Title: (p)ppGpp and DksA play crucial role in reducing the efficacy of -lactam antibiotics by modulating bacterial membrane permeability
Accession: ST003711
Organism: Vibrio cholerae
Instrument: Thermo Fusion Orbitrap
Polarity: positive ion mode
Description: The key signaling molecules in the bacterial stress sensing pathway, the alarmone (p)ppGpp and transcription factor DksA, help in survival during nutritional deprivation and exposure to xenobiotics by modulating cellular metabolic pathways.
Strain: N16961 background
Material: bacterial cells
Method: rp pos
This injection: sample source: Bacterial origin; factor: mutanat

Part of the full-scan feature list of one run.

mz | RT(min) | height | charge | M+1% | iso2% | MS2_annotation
246.2429 | 8.91 | 2.7e6 | 1 | 16 | - | C14H32NO2+
290.2690 | 8.91 | 3.5e5 | 1 | 18 | - |
211.1693 | 8.91 | 5.9e4 | - | - | - |
244.2271 | 8.91 | 5.0e4 | - | - | - |
227.1253 | 8.94 | 1.4e5 | 1 | 9 | - |
117.0911 | 8.94 | 1.2e5 | 1 | 8 | - |
750.1883 | 8.94 | 5.1e4 | - | - | - |
193.1587 | 8.97 | 1.4e5 | - | - | - |
207.0992 | 8.97 | 1.4e5 | - | - | - | C10H16NaO3+
233.1512 | 8.97 | 1.4e5 | 1 | 15 | - |
202.2165 | 8.97 | 1.3e5 | - | - | - | C12H28NO+
118.9791 | 8.97 | 8.3e4 | - | - | - |
185.1173 | 8.97 | 6.3e4 | - | - | - |
167.1067 | 8.97 | 6.3e4 | - | - | - |
431.1888 | 8.97 | 6.2e4 | - | - | - |
240.2015 | 9.00 | 1.1e5 | - | - | - |
275.0890 | 9.03 | 6.7e4 | - | - | - |
283.2244 | 9.06 | 1.8e5 | - | - | - | C15H32NaO3+
335.2541 | 9.06 | 5.6e4 | 1 | 14 | - |
136.0734 | 9.06 | 5.4e4 | - | - | - |
297.2400 | 9.11 | 3.4e5 | 1 | 18 | - | C16H34NaO3+
301.1410 | 9.11 | 4.9e4 | - | - | - |
245.0786 | 9.14 | 9.0e5 | 1 | 12 | - |
162.0762 | 9.14 | 4.0e5 | - | - | - | C6H12NO4+
223.0965 | 9.14 | 2.9e5 | - | - | - |
177.0547 | 9.14 | 2.7e5 | - | - | - |
193.1587 | 9.14 | 2.1e5 | 1 | 13 | - | C13H21O+
233.1512 | 9.14 | 1.5e5 | - | - | - | C13H22NaO2+
309.2036 | 9.14 | 9.6e4 | - | - | - |
149.0234 | 9.14 | 8.6e4 | - | - | - |
134.0812 | 9.14 | 4.7e4 | - | - | - |
213.1461 | 9.17 | 1.3e5 | - | - | - |
97.1013 | 9.17 | 5.6e4 | - | - | - |
268.1544 | 9.20 | 4.8e5 | 1 | 15 | - |
273.1098 | 9.20 | 4.0e5 | 1 | 14 | - |
274.2013 | 9.20 | 9.7e4 | - | - | - |
191.1066 | 9.20 | 8.2e4 | 1 | 10 | - |
213.0887 | 9.20 | 5.6e4 | - | - | - |
228.1959 | 9.23 | 1.1e6 | 1 | 14 | - | C13H26NO2+
282.2041 | 9.23 | 7.2e5 | 1 | 15 | - |
250.1778 | 9.23 | 2.2e5 | - | - | - |
301.1047 | 9.23 | 1.1e5 | - | - | - |
283.1541 | 9.23 | 6.0e4 | - | - | - |
219.1355 | 9.23 | 5.9e4 | - | - | - |
197.1536 | 9.23 | 5.7e4 | - | - | - |
255.1592 | 9.26 | 7.7e5 | 1 | 15 | - | C14H23O4+
277.1412 | 9.26 | 7.4e5 | 1 | 15 | - | C14H22NaO4+
272.1857 | 9.26 | 3.6e5 | - | - | - | C14H26NO4+
158.1541 | 9.29 | 7.8e5 | - | - | - | C9H20NO+
180.1359 | 9.29 | 2.0e5 | - | - | - |
247.1304 | 9.29 | 1.5e5 | - | - | - | C13H20NaO3+
193.1200 | 9.29 | 1.3e5 | - | - | - | C12H17O2+
171.1380 | 9.29 | 9.8e4 | 1 | 12 | - |
242.1751 | 9.29 | 5.8e4 | - | - | - |
409.1623 | 9.32 | 7.9e5 | 1 | 24 | - |
404.2069 | 9.32 | 7.3e5 | - | - | - | C22H30NO6+
387.1803 | 9.32 | 3.9e5 | - | - | - | C22H27O6+
195.1379 | 9.32 | 8.6e4 | - | - | - |
223.1329 | 9.32 | 6.1e4 | - | - | - |
274.2741 | 9.38 | 2.8e7 | 1 | 16 | - |
318.3004 | 9.38 | 3.0e6 | 1 | 19 | - |
235.1693 | 9.38 | 1.1e5 | - | - | - | C15H23O2+
179.1066 | 9.38 | 6.6e4 | - | - | - |
289.1410 | 9.38 | 4.6e4 | - | - | - |
649.5262 | 9.41 | 1.6e6 | - | - | - |
244.2635 | 9.41 | 6.5e4 | - | - | - |
376.2597 | 9.44 | 5.4e7 | 1 | 22 | - | C21H34N3O3+
398.2416 | 9.44 | 1.7e7 | 1 | 23 | 3 |
393.2862 | 9.44 | 1.4e7 | 1 | 22 | - |
230.2479 | 9.44 | 1.8e6 | 1 | 15 | - |
421.3173 | 9.44 | 6.8e5 | - | - | - |
449.3486 | 9.44 | 5.5e5 | 1 | 22 | - |
537.3282 | 9.44 | 4.5e5 | - | - | - |
460.2119 | 9.44 | 3.7e5 | 1 | 25 | - |
477.1878 | 9.44 | 1.4e5 | - | - | - |
463.3279 | 9.44 | 1.1e5 | - | - | - |
432.1791 | 9.44 | 9.6e4 | - | - | - |
465.3073 | 9.44 | 7.1e4 | - | - | - |
225.1962 | 9.47 | 5.1e4 | - | - | - |
437.1936 | 9.50 | 9.7e5 | 1 | 25 | - |
415.2116 | 9.50 | 7.6e5 | 1 | 27 | - |
241.1411 | 9.50 | 6.6e5 | 1 | 13 | - | C11H22NaO4+
219.1591 | 9.50 | 2.6e5 | - | - | - | C11H23O4+
173.1536 | 9.50 | 4.8e4 | - | - | - |
311.1854 | 9.53 | 3.9e5 | - | - | - |
251.1278 | 9.53 | 2.8e5 | - | - | - | C14H19O4+
333.1673 | 9.53 | 2.6e5 | - | - | - |
583.2551 | 9.53 | 2.2e5 | 1 | 35 | - |
273.1098 | 9.53 | 2.1e5 | - | - | - | C14H18NaO4+
277.1799 | 9.53 | 1.6e5 | - | - | - | C17H25O3+
415.3168 | 9.53 | 6.0e4 | - | - | - |
317.1723 | 9.56 | 3.3e5 | - | - | - |
217.1223 | 9.56 | 6.6e4 | - | - | - |
297.2400 | 9.59 | 3.3e5 | 1 | 17 | - | C16H34NaO3+
288.2897 | 9.59 | 2.8e5 | 1 | 17 | - |
295.1904 | 9.59 | 2.7e5 | - | - | - | C17H27O4+
410.2205 | 9.59 | 2.4e5 | - | - | - |
427.2470 | 9.59 | 1.9e5 | - | - | - |
511.2302 | 9.59 | 1.7e5 | - | - | - |
283.2244 | 9.59 | 1.6e5 | - | - | - | C15H32NaO3+
